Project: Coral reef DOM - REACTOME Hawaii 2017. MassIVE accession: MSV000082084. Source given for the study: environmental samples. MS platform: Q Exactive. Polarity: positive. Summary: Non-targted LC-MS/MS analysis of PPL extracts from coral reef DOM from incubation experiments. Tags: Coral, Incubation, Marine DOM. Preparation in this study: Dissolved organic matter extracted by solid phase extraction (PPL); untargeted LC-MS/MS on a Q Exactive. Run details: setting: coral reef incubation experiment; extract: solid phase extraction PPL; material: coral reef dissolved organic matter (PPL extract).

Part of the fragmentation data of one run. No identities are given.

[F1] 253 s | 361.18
129.018 <23>
139.003 <1>
157.013 <1>
185.081 <10>
229.141 <26>
297.149 <1>
315.125 <1>
343.123 <2>
343.165 <1>
361.183 <100>

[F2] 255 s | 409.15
215.107 <35>
257.117 <36>
299.128 <50>
317.139 <32>
327.123 <43>
345.134 <57>
363.146 <49>
373.128 <46>
391.144 <74>
409.151 <100>

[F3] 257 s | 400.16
131.107 <50>
207.159 <41>
319.117 <62>
319.155 <37>
337.128 <60>
347.113 <63>
347.150 <33>
365.123 <100>
365.162 <40>
383.134 <68>

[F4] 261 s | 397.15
227.108 <54>
241.122 <60>
245.117 <47>
273.112 <52>
287.128 <75>
315.122 <78>
333.133 <99>
361.129 <85>
379.139 <87>
397.147 <100>

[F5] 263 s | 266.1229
129.018 <100>
147.029 <5>
157.013 <3>
185.081 <61>
203.091 <16>

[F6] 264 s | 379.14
241.122 <30>
287.128 <31>
315.123 <54>
315.159 <32>
333.135 <38>
343.120 <31>
343.156 <33>
361.129 <50>
361.178 <31>
379.142 <100>

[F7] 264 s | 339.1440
159.117 <48>
173.097 <53>
187.112 <51>
215.107 <68>
229.121 <54>
247.133 <46>
257.118 <52>
275.128 <100>
303.123 <74>
321.137 <96>

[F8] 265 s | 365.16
227.106 <61>
255.138 <63>
273.113 <62>
283.133 <71>
301.108 <63>
301.143 <93>
319.120 <81>
329.140 <61>
347.111 <84>
347.158 <100>

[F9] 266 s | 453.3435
96.082 <9>
113.107 <7>
114.093 <27>
209.165 <35>
226.192 <10>
228.160 <10>
322.249 <36>
340.260 <5>
435.333 <68>
453.344 <100>

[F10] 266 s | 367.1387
229.122 <51>
243.101 <50>
257.117 <52>
261.112 <46>
285.112 <49>
303.123 <84>
321.134 <57>
331.118 <54>
349.131 <87>
367.136 <100>

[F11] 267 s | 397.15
269.117 <44>
273.112 <45>
287.126 <49>
315.122 <76>
333.134 <85>
343.118 <47>
351.145 <49>
361.128 <73>
379.139 <92>
397.147 <100>

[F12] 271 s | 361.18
129.018 <19>
157.013 <1>
185.081 <9>
229.141 <38>
315.125 <1>
343.121 <1>
361.183 <100>
